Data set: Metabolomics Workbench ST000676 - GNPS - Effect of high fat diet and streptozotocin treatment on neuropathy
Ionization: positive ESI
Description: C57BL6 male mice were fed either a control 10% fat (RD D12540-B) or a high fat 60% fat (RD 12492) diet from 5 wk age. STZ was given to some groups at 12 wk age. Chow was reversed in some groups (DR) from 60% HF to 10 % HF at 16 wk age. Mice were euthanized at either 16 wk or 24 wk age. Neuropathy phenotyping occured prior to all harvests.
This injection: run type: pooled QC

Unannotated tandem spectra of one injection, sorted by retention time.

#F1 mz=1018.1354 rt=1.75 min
Top [50-100%]: 1018.144 / 496.341 / 522.356. High [15-50%]: 184.072. Mid [4-15%]: 523.358 / 504.341 / 478.326 / 497.343 / 1015.427. Low [0-4%]: 1014.422.

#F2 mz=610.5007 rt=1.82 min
Top [50-100%]: 575.468 / 593.476. High [15-50%]: 557.456 / 610.503 / 523.359. Mid [4-15%]: 435.345 / 389.339 / 279.229 / 539.445 / 403.363 / 522.349 / 447.246 / 391.359 / 309.241. Low [0-4%]: 279.241 / 305.244 / 521.441 / 184.073 / 481.352 / 185.113 / 550.331 / 137.134 / 151.149 / 95.086 / 551.243 / 463.344 / 551.267 / 295.228 / 104.108 / 475.388 / 173.134 / 463.369 / 461.373 / 373.345 / 319.261 / 401.335.

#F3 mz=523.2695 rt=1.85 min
Top [50-100%]: 184.074 / 505.348. High [15-50%]: 185.077 / 104.108. Mid [4-15%]: 340.293 / 105.111 / 125.000 / 521.695. Low [0-4%]: 86.097 / 446.275 / 258.110 / 504.348.

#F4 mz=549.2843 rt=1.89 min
Top [50-100%]: 549.284. Mid [4-15%]: 532.278 / 59.063. Low [0-4%]: 184.074 / 490.246 / 119.086 / 437.198 / 435.177 / 489.247 / 133.069 / 120.087 / 412.184 / 531.296 / 531.355 / 398.215 / 185.079 / 437.171 / 531.255 / 162.955 / 104.105.

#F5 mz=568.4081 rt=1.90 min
Top [50-100%]: 510.355. High [15-50%]: 568.407 / 184.072. Mid [4-15%]: 509.264. Low [0-4%]: 492.340.

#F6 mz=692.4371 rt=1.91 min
Top [50-100%]: 692.442 / 552.322. Mid [4-15%]: 632.421 / 675.291 / 184.071 / 632.451 / 413.273 / 632.398 / 632.312 / 485.275 / 518.320 / 634.402 / 544.347 / 262.079. Low [0-4%]: 414.264 / 104.107 / 631.422 / 523.346 / 674.431 / 632.164 / 560.317 / 603.179 / 359.652 / 662.273 / 659.206 / 657.450 / 634.426 / 632.241 / 603.211 / 577.514 / 560.297 / 556.139 / 302.148.

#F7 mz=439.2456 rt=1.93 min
Top [50-100%]: 319.194 / 439.247. High [15-50%]: 379.220. Mid [4-15%]: 135.082 / 207.102 / 263.131 / 379.246. Low [0-4%]: 161.130 / 119.085 / 337.210 / 305.175 / 320.194 / 133.064 / 145.099 / 318.181 / 149.093.

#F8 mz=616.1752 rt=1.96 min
Top [50-100%]: 616.177. Mid [4-15%]: 416.254 / 557.169 / 417.264 / 415.251. Low [0-4%]: 133.085 / 498.165 / 89.060 / 177.116 / 598.450 / 328.212 / 433.286 / 557.294 / 539.160 / 534.295 / 178.113 / 614.497 / 614.522 / 221.140 / 599.494 / 597.435.

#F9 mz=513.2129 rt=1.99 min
Top [50-100%]: 457.151. High [15-50%]: 513.216. Low [0-4%]: 495.358 / 184.075 / 186.077 / 185.076.

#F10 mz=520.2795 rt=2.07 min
Top [50-100%]: 503.256. High [15-50%]: 447.192 / 313.121. Mid [4-15%]: 184.073. Low [0-4%]: 502.336 / 227.047 / 283.108 / 175.014 / 104.108 / 369.174 / 257.053.

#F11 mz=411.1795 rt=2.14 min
Top [50-100%]: 411.179 / 133.064. Mid [4-15%]: 310.172 / 243.098 / 329.247 / 59.063. Low [0-4%]: 296.192 / 105.069 / 277.118 / 261.116 / 111.048 / 375.340 / 89.060 / 119.081.

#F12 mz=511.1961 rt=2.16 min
Top [50-100%]: 511.198. High [15-50%]: 455.138 / 184.072. Mid [4-15%]: 493.346 / 185.075 / 104.106. Low [0-4%]: 125.000 / 492.332 / 434.271.

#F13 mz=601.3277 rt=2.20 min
Top [50-100%]: 601.330. Mid [4-15%]: 71.062. Low [0-4%]: 345.205 / 112.094 / 111.093 / 377.198.

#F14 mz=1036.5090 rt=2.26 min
Top [50-100%]: 531.273 / 1036.517. High [15-50%]: 548.304. Mid [4-15%]: 546.360 / 506.369 / 976.444. Low [0-4%]: 119.087 / 506.348 / 546.337 / 397.192 / 307.118 / 976.635 / 532.275 / 489.281 / 505.353 / 487.234 / 976.502 / 411.179 / 505.325 / 263.130.

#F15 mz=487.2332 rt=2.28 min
Top [50-100%]: 487.236. High [15-50%]: 235.108 / 281.068. Mid [4-15%]: 217.097 / 444.256. Low [0-4%]: 219.054 / 151.051 / 446.120 / 341.337 / 431.176 / 146.977 / 341.302 / 149.046 / 485.710 / 443.325 / 197.016 / 135.117 / 470.387 / 85.071 / 285.269.

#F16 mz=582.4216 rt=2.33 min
Top [50-100%]: 524.370. High [15-50%]: 184.073 / 582.426. Low [0-4%]: 506.358.

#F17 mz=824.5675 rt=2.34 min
Top [50-100%]: 824.574 / 546.353. Mid [4-15%]: 487.281. Low [0-4%]: 465.242 / 341.303 / 568.346 / 568.323 / 465.225 / 720.329.

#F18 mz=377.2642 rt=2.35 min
Top [50-100%]: 377.267. Mid [4-15%]: 295.194 / 256.968. Low [0-4%]: 336.215 / 336.180 / 317.184 / 217.053 / 261.041 / 98.981 / 256.946 / 235.066.

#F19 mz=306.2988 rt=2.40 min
Top [50-100%]: 107.071 / 289.277. High [15-50%]: 306.301 / 89.062. Mid [4-15%]: 289.221 / 71.089 / 113.060. Low [0-4%]: 57.072 / 101.060 / 219.179.

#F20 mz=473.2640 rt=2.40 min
Top [50-100%]: 473.264. High [15-50%]: 59.062. Low [0-4%]: 321.200 / 295.200.

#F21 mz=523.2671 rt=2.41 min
Top [50-100%]: 523.273. High [15-50%]: 184.071 / 59.062 / 506.360. Mid [4-15%]: 403.209 / 505.341 / 505.421 / 505.441 / 331.152 / 104.106. Low [0-4%]: 487.410 / 185.082 / 403.224 / 469.403 / 235.135 / 235.152 / 86.099 / 60.082.

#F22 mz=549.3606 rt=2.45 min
Top [50-100%]: 532.276 / 549.360. High [15-50%]: 490.290 / 119.086. Mid [4-15%]: 120.089 / 133.064 / 412.188 / 508.212 / 489.281 / 264.131. Low [0-4%]: 398.193 / 411.178 / 398.212 / 397.206 / 307.121 / 308.117 / 134.068 / 531.267 / 489.221 / 489.304 / 531.297 / 489.324.

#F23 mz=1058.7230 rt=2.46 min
Top [50-100%]: 1058.718. High [15-50%]: 1047.729. Mid [4-15%]: 546.356 / 524.374. Low [0-4%]: 525.370 / 562.331 / 506.350 / 487.273 / 1048.736 / 563.324 / 527.398.

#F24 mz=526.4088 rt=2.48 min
Top [50-100%]: 184.073 / 508.366. High [15-50%]: 185.075 / 186.077 / 104.107. Mid [4-15%]: 105.111 / 343.312 / 524.703 / 124.999 / 86.097 / 449.292.

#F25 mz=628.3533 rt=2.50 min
Top [50-100%]: 546.357 / 628.355. High [15-50%]: 465.233 / 487.283. Mid [4-15%]: 568.326 / 104.108 / 415.263 / 346.023. Low [0-4%]: 295.227 / 575.473 / 546.484 / 133.083.

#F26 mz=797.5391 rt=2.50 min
Top [50-100%]: 797.537 / 546.352 / 524.372. High [15-50%]: 547.358 / 525.371 / 487.281. Mid [4-15%]: 488.272 / 104.107 / 184.068. Low [0-4%]: 547.402 / 506.365 / 526.371 / 522.697 / 506.350 / 184.080.

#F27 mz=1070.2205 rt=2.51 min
Top [50-100%]: 1070.218 / 546.352. High [15-50%]: 487.279 / 547.351. Mid [4-15%]: 488.286. Low [0-4%]: 104.107 / 538.371.

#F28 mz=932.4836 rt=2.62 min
Top [50-100%]: 637.306 / 654.330. Mid [4-15%]: 932.486 / 581.243.

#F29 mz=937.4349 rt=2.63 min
Top [50-100%]: 937.439 / 659.285. High [15-50%]: 301.140.

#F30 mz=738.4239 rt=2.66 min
Top [50-100%]: 738.416. High [15-50%]: 637.302. Mid [4-15%]: 102.128 / 581.243. Low [0-4%]: 102.092 / 525.181 / 659.303 / 736.030 / 101.107.
